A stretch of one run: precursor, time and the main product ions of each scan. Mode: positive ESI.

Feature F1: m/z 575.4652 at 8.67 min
strong (>30%): 575.4662
medium (5-30%): 295.2248
weak (<5%): 296.2270 504.4380 277.2193 573.3695 133.1040 321.2402 324.2852 572.5257 573.4310 554.5167 303.2279 141.1002 573.4942 389.7163 247.2478 105.0712 375.3338 441.2924 476.2766 297.2294 126.0688 142.0311 310.8332 422.2430 99.0423 191.0547

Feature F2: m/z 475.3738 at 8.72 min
strong (>30%): 475.3749
medium (5-30%): 473.3480 473.3210 365.1718 473.2762 473.1951 327.1259 463.2256 472.7741 409.1750
weak (<5%): 122.0769 362.2996 414.3802 205.0618 325.1357 264.2649 421.2174 361.3637 473.4959 473.4418 114.0913 363.1487 390.1916 473.2327 303.2263 404.9801 433.2381 471.7526

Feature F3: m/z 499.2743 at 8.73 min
strong (>30%): 499.2716
medium (5-30%): 497.3627 87.0438 182.0883 464.3919 496.3274 217.1176 431.3883 189.0123 249.1262 101.1110 238.0432 451.3668 113.0587 265.2433 397.1992 162.0394 184.0618 320.1866 437.2604 158.9711 217.0400 400.4927 466.4010 472.2974 329.1513 496.4555 247.1024

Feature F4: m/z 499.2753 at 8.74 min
strong (>30%): 499.2748
medium (5-30%): 497.3498 457.2879 497.2555 327.2310 261.1787 497.4050 356.2808 137.1357 439.2169 322.2425 114.0515 414.4046 276.1738 485.4967 233.1733 203.1335 445.3393 87.0423 479.3171 113.0664 165.1935 249.1449 279.1476 353.1620 377.1905 441.2087 133.9753

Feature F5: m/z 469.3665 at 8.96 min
strong (>30%): 469.3674
medium (5-30%): 466.5372
weak (<5%): 467.2679 239.1545 193.0894 325.1983 467.5341 466.3823 407.2410 293.1184 136.0844 295.1498 181.0816 267.1530 423.3402 451.3676 249.1030 453.4429 242.2850 393.1855 284.8203 287.1560 180.1039 436.3961 205.1007 411.2337 195.0975 405.2687

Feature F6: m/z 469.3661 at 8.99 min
strong (>30%): 469.3642
medium (5-30%): 467.5313 423.3160 467.2417 173.1355 169.0373 123.0304 466.4165
weak (<5%): 233.2419 267.7200 321.1555 321.2167 337.1613 347.3614 281.1368 131.0837 209.1230 264.0844 165.0528 211.9912 392.1182 191.0119 268.2633 295.1601 425.3133 429.0854 451.3510 466.5345

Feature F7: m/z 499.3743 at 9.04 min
strong (>30%): 499.3733
medium (5-30%): 327.2271 299.1978 245.1483 217.1209 123.0442
weak (<5%): 300.1965 480.4693 101.0717 497.2751 246.1527 270.2718 187.1227 328.2252 497.3079 329.2405 438.9839 449.2327 481.4684 87.0415 184.8898 378.0957 301.2248 182.2178 229.2406 324.8991 482.5446 163.0508

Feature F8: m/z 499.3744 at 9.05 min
strong (>30%): 499.3741
medium (5-30%): 299.1996 327.2301 245.1519 217.1175 480.4757
weak (<5%): 270.2795 300.2037 166.0910 497.4161 481.4984 497.2732 496.3273 497.2180 245.1241 87.0441 177.0912 238.2555 433.3841 167.1056 289.2944 101.0733 337.1981 460.7829 367.2169 409.2494 109.0984 223.1246

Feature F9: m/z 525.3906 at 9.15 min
strong (>30%): 525.3943 325.2138
medium (5-30%): 245.1509 522.4968 246.1543 264.2758 523.2481 251.2547 522.6103 286.1820 327.2232 135.1137 198.1907 354.3070
weak (<5%): 149.0973 353.1969 186.1174 190.9577 279.1511 309.8358 211.1151 196.0048 226.9534 245.0940 123.0378 167.0704 281.1366 283.1830

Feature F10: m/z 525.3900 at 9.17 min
strong (>30%): 525.3917 325.2145
medium (5-30%): 245.1497 326.2163 246.1537 523.6049
weak (<5%): 250.2561 263.1585 522.5969 177.8028 523.2834 523.2061 153.0568 470.1791 181.0838 243.1769 509.4088 328.2304 523.3186 523.4847 202.9051 245.1157 279.1316 235.1244 264.2733 313.2730 354.9728 335.1542

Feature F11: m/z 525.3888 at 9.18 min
strong (>30%): 525.3898 325.2117
medium (5-30%): 245.1522 326.2157
weak (<5%): 522.5947 523.3880 246.1567

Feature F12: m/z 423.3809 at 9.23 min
strong (>30%): 423.3800 421.2241
medium (5-30%): 180.9964 89.0581 209.0782 239.1552 421.2664 83.0880 257.2229 195.1016 377.2092 224.1466 263.1195 305.1608 354.0345 421.3398 136.0850 141.0904 177.1089 295.1678 360.2107 123.0404 144.1033 237.1083 421.3037 235.0923 261.1519 311.0684

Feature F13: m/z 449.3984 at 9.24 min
strong (>30%): 449.3964
medium (5-30%): 187.0361 407.3256 447.3039 190.0875 447.2385
weak (<5%): 407.2135 123.0836 447.3843 333.2439 439.7502 447.4348 195.9787 208.1385 165.0913 289.0997 418.1104 215.1096 321.1276 415.2760 125.0213 279.1564 389.2757 219.0911 333.1951 363.2310 373.2605 379.1667

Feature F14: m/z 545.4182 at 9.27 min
strong (>30%): 545.4166
medium (5-30%): 345.2476 543.5223 543.2664 444.8918 543.3707 249.1401 543.4874 298.3625 475.0198
weak (<5%): 331.9352 409.1668 215.1733 131.0854 166.0630 231.0487 418.9743 430.1682 109.0988 133.1023 215.1257 265.1219 322.1638 77.0595 352.9063 515.4397 197.0782 158.9626

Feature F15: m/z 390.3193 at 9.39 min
strong (>30%): 106.0652
medium (5-30%): 388.2085 107.0678 124.0909 198.8862 103.0352 388.3001
weak (<5%): 388.2488 125.0956 96.0575 122.0725 163.0787 289.2092 352.8698 191.0777

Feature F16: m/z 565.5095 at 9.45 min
strong (>30%): 264.2708 265.2543 283.2617 545.5140 544.5129
medium (5-30%): 282.2839 247.2386 266.2563 562.4905 139.1102 284.2689 563.4587 280.2672 283.2340 95.0856 531.5146 171.1380 562.3306 549.5271 262.2537 529.4965 191.1752 97.0985 165.1543 263.2351 563.3720 248.2463 562.3748

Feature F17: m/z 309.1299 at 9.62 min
strong (>30%): 309.1308
medium (5-30%): 307.1579 307.1022 268.9922 199.0885 307.1956 165.0934 270.2787 208.1008 294.1361 307.2291 163.0739 253.1435 205.1563 269.1866 189.1157 251.0845 261.1394

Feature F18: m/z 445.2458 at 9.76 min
strong (>30%): 445.2431 443.3385
medium (5-30%): 443.2568 399.2421 162.1337 297.1301 166.1299 411.2435 279.0574 127.1154 123.0388 316.0441
weak (<5%): 316.0927 165.0519 167.0321 237.1777 369.1848 224.0773 359.2592 389.1781 297.2659 307.2691 161.0808 297.1058 442.4029 163.0691 289.0363 400.2464

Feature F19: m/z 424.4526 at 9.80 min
strong (>30%): 424.4521
medium (5-30%): 422.2289 148.0523 422.1846 136.0471 379.2999 422.3580 166.1650 177.0880 422.4314
weak (<5%): 223.0942 138.1357 279.1575 318.1506 149.0205 289.8960 329.1756 127.1153 344.1577 395.2044 85.1000 377.3309 422.3971 180.9844 229.2333 172.1645 211.1282 208.9197

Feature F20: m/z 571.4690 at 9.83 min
strong (>30%): 571.4693
medium (5-30%): 374.3144 135.1156 569.2889 568.4864 158.1298 569.3467 326.2786 349.2098 568.2859 313.2896 195.1808 569.2464 189.1113 135.0803 507.0126 569.1407 97.0627 181.0804 277.2050
weak (<5%): 426.3398 528.9812 569.5460 233.1761 327.2669 344.2961 387.1261 142.9342

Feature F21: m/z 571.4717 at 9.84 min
strong (>30%): 571.4698
medium (5-30%): 569.3821 569.3101 264.2674 527.3756 568.5522 568.4984 101.0718 569.2545 230.1382 323.1751 533.5406 568.4117 457.2838 469.3264 569.4966 533.2568 250.2520 260.0756 569.8392 275.1566 285.2366 555.5209 248.2460 345.2864 486.4066 568.8338 129.0901

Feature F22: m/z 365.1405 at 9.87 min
strong (>30%): 365.1374
medium (5-30%): 123.0429 363.1562
weak (<5%): 363.2457 158.9698 241.9671 215.0925 212.1014 87.0424 298.9897 181.0849 362.1463 209.0801 246.0335 301.1329 305.1709 346.1763 235.1347 236.1296 225.0248 363.1931 86.0984 221.1807 303.0788 241.1435 297.1353 247.1294 345.1669

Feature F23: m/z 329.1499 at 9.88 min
strong (>30%): 207.1258 283.1550 289.1810 229.1205 203.1485 172.0923 177.1595 311.2265 183.0862 204.1407 237.0502 255.1243 327.1615 160.9650 169.0858 197.0560 202.1264 327.2502 184.8909 277.2120 171.0643 232.1083 136.0461
medium (5-30%): 166.0936 197.0834 193.8942 265.2557 267.1028

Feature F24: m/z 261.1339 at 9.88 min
strong (>30%): 218.1398 149.0588 259.1192 163.0798 220.1616 206.1183 245.1435 135.1212 179.1087

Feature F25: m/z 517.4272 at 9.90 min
strong (>30%): 515.3547 517.4243
medium (5-30%): 101.0706 264.2630 515.2464 515.4484 501.5152 177.1765 317.2132
weak (<5%): 282.1369 451.2683 469.3108 174.0544 235.0892 142.9943 318.2564 338.1281 197.1519 267.1541 320.3039 335.1438

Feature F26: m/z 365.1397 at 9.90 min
strong (>30%): 365.1391
medium (5-30%): 158.9653 363.1760 214.9926 269.0713 160.9606 226.9296
weak (<5%): 226.9479 90.9780 133.0897 267.1117 307.1970 303.1652 249.1004 251.1304 228.9542 322.1328 205.1919 230.9839 284.2963 362.3481 363.2347 113.0546 205.1130 303.1114 193.0889 229.0098 289.1724

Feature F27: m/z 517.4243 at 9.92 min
strong (>30%): 515.3549 517.4264
medium (5-30%): 515.4076 317.2471 253.1439 235.0908 266.2798 217.1068 413.2331 257.0669 373.2466 378.8191 411.2849 123.0433 385.2033 487.4779 82.0642 371.2323 436.9586 475.5056 205.1118 115.0598 171.1163 172.9958 225.2258 502.4301 189.1885 275.1147

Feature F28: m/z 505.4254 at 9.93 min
strong (>30%): 503.2824 505.4253
medium (5-30%): 503.3512 447.2899 100.1136 399.2276 221.0883 123.0383 503.1582 502.2754 503.4616 405.2282 370.1451 371.0017
weak (<5%): 125.0177 183.1066 363.1825

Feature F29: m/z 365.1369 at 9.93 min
strong (>30%): 365.1353
medium (5-30%): 123.0473 363.1654 124.0490 226.9421 363.0830 240.1487 137.0662 348.1543 132.9762 363.2355
weak (<5%): 181.0812 228.9551 347.2827 275.1201 295.1609 307.2225 346.1847 243.1066 363.3106 158.9595 268.1205

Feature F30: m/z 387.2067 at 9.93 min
strong (>30%): 385.2791 385.2213 123.0426 255.1274
medium (5-30%): 385.1649 343.1127 325.1591 237.1151 238.9722 313.1823 125.1012 293.1701 152.0045 346.9668 205.0827 339.8985 197.0807 319.1517 374.3027 385.1381 139.0767 186.1318 304.9773 274.1331 321.1376

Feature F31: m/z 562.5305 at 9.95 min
strong (>30%): 559.5172 560.3875 560.5135 559.3820 264.2715 515.3190
medium (5-30%): 282.2812 546.5193 262.2592 559.8668 545.3519 244.2187 559.2744 393.2789 79.0536 344.9800 189.0241 226.9536 475.4213 559.3227 147.0197 408.1302 457.3356 122.1020 184.0665 256.2482 299.3013 335.1427

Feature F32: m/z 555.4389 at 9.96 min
strong (>30%): 555.4374 327.2270
medium (5-30%): 273.1806 264.2720 328.2315 203.1309 553.3433 534.5197 221.1172 265.2722
weak (<5%): 553.8527 355.2639 552.5376 530.3546 145.0895 326.1102 553.2273 553.2698 530.8517 123.0330 274.1892 300.2082 538.5098 552.6262 211.1015 300.3382 336.2943 369.1475

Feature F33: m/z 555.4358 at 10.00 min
strong (>30%): 555.4357 327.2292
medium (5-30%): 273.1814 328.2306
weak (<5%): 274.1862 278.2863 553.3483 535.5554 87.0447 299.1935 552.6371

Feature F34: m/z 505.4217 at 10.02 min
strong (>30%): 505.4237
medium (5-30%): 503.2813
weak (<5%): 305.2519 457.2801 503.3361 333.3060 487.0056 458.2793 338.2816 495.5410 101.0683 279.2812 391.4123 134.0523 270.2374 485.3519 177.0870 241.1456 444.3286 298.3466 277.1488 502.3461 387.3556 448.2728 488.4805 241.2211 435.2703 502.4164

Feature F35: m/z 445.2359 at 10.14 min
strong (>30%): 445.2354 443.3328
medium (5-30%): 399.2432 315.1016 443.2293 155.0751 365.2427 155.1043 236.1287 442.3015 259.0343 177.1618 442.4415
weak (<5%): 313.1388 301.1680 443.0295 293.7119 434.1638 130.0648 239.1628 371.1669 197.0722 345.2363 389.2087

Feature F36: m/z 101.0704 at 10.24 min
strong (>30%): 101.0707
medium (5-30%): 83.0868

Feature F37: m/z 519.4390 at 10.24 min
strong (>30%): 519.4384 517.3337
medium (5-30%): 516.3533 517.2629 319.2593 516.3175 177.0924 517.4203 405.1884 239.1087 87.9784 254.1415 263.0572 517.1782 120.0801
weak (<5%): 332.6917 516.5249 183.0650 262.1955 459.3954 247.1305 307.1255 401.2310 153.0956 268.2644 292.9073 229.1758 474.2811

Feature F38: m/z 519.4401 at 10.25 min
strong (>30%): 519.4391
medium (5-30%): 516.3564 517.3512 517.3088 320.2627 516.3183 516.4490
weak (<5%): 81.0300 101.0536 319.2625 298.3389 458.3868 232.1293 308.2746 475.5485 504.4495 141.0935 516.4070 162.1040 321.2736 498.7567 513.1210 223.1698 170.0913 179.1105 433.2473 277.1351 333.2161

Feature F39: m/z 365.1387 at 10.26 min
strong (>30%): 365.1370
medium (5-30%): 363.2583 325.1782 261.2078 253.1078 278.1029 363.1830 145.0618 123.0421 194.0835 264.2115 110.0686 363.2186 216.0704 279.1218
weak (<5%): 363.1563 158.9669 195.0892 243.1143 96.0156 319.1544 163.0769 308.1607 307.1081 307.1490 307.2193 237.0959 305.1670

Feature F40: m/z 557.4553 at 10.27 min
strong (>30%): 557.4578
medium (5-30%): 554.5551 536.5328 515.3206 555.2818 555.4348 555.3144 554.3646 327.2284 87.0448 131.1265 256.2666 554.2982 237.1141 240.9595 555.4696 313.2027 327.2025 298.3093 135.1157 343.7867 540.5013 206.1435 554.8508 509.4038 555.5508 273.0266 328.2422

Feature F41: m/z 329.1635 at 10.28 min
strong (>30%): 327.1774 91.0557 207.1426 327.3856 183.0608 149.0577
medium (5-30%): 83.0855 90.9795 99.0443 271.0544 163.0549 184.0685 283.1542 327.1493 233.0673 235.9981 272.1501 289.1516 95.0445 158.0784 176.1676 256.1234 326.3832 255.1201 327.2287 179.0780

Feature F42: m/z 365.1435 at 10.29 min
strong (>30%): 365.1394
medium (5-30%): 363.2186 226.9507 158.9686 90.9748 98.0391 363.1542 305.1433
weak (<5%): 176.1182 126.1016 235.1358 207.0887 281.1730 163.0658 243.0605 296.1439 95.0845 195.9709 291.1157 320.1769 280.1178 301.1844 191.0705 193.0842 204.0988 363.2822 206.0980 237.0979

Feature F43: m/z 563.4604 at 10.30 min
strong (>30%): 561.3275 563.4620
medium (5-30%): 560.5187 457.2845 561.2838 263.2403 245.2315 560.3695 561.5156 560.4585 282.2856 115.0738 517.3382 264.2461 473.6782 561.4362 209.0809 227.0096 237.1401 100.0760 121.0607 125.0651 516.3173 139.0789 343.3018 473.2429 559.5295 560.8620

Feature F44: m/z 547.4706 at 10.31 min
strong (>30%): 547.4661
medium (5-30%): 298.3507 545.4439 545.2693 545.5205 545.3627 90.9743 514.4720 545.6407 235.1406 319.1246 411.2773 543.5168 290.7437 305.2817 334.1991 422.2626 139.0688 97.0634 143.0894 339.1443 135.1085
weak (<5%): 123.0443 437.2021 545.4029 121.1054 295.1473 236.2359

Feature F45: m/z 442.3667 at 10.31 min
strong (>30%): 442.3713 399.2349 176.0720 304.9832
medium (5-30%): 440.2194 237.1047 177.0831 101.0710 311.1870 341.1960 423.3828 88.0428 148.0751 87.0410 81.0287 191.9100 171.0882 353.1926 427.3621 370.2129 400.2497 197.0807 107.0432 327.1416 321.1386 326.9880 439.2285 166.0965

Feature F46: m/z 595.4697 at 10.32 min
strong (>30%): 595.4675 327.2262
medium (5-30%): 592.5012 313.2124 311.2957 328.2334 593.3901 593.3304 235.1349 535.8202 592.7296 261.0752 519.2841 591.5045 277.1339
weak (<5%): 453.2389 193.0852 227.1092 309.2433 344.1831 399.2288 115.0753 295.1452 309.3263 310.3093 369.1460 413.2368 523.2964

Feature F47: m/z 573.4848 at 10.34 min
strong (>30%): 573.4860
medium (5-30%): 571.4603 571.4186 570.4550 571.3293 243.3011
weak (<5%): 287.1927 346.1521 291.2370 571.2932 475.3398 302.2168 326.1684 288.1928 377.1449 300.2845 503.2227 527.3387 241.1076 271.2426 309.3329 327.1360 183.0648 223.0943 267.1198 411.2698 571.1822 315.2210

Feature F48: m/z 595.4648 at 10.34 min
strong (>30%): 595.4666 327.2317 313.2116
medium (5-30%): 593.4984 592.3884 133.0860 311.2896 592.4993 219.1137 327.1803 353.2170 354.2510 437.9675 313.1704 353.1451 179.0653 153.1571 337.0971 593.3687 328.2320 341.2431 361.2794 165.0904 514.9601 123.0383 306.1414 312.3074 333.9414

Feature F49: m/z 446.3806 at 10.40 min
strong (>30%): 399.2325 106.0662 444.3332 443.3315 341.1888 237.1476 444.2923
medium (5-30%): 264.1717 314.1648 428.3574 195.1009 82.0273 169.1230 179.0665 405.3539 444.2643 198.0763 283.2643 379.2560 226.9527 259.0252 385.1874

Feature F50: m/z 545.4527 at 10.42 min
strong (>30%): 545.4590 264.2727
medium (5-30%): 236.2332 543.3179 518.5353 340.3208 195.9746 543.3913 512.2650 439.3416 168.0432 530.4853
weak (<5%): 286.1472 481.2263 346.2842 236.8608 542.5594 339.1407 457.3545 119.0872 543.1845 123.0793 469.4218 265.2696 443.3096 286.2765 432.3401 542.4102

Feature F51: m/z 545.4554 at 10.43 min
strong (>30%): 545.4538 264.2712
medium (5-30%): 282.2784 252.2756 230.1145 489.7200 381.2507 236.2373 543.2488 472.3416 211.1383 90.9752 543.3195 265.2740 395.1642 543.0652 543.4665 155.1364
weak (<5%): 271.2423 359.3452 542.2592 103.0097 435.2947 307.9584 496.2169 195.0538 224.2373 326.2102

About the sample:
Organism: Homo sapiens
Mass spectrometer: impact
Preparation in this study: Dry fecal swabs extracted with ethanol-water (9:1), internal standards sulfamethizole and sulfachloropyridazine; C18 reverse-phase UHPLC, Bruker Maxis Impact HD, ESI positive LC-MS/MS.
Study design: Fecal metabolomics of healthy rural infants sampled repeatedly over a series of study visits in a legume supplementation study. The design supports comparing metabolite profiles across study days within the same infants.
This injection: clinical group: healthy; material: feces; method: C18 reverse phase, ESI positive, Maxis Impact HD; time: day 2; extract: ethanol-water (9:1)
Project: Malawi Legume Study
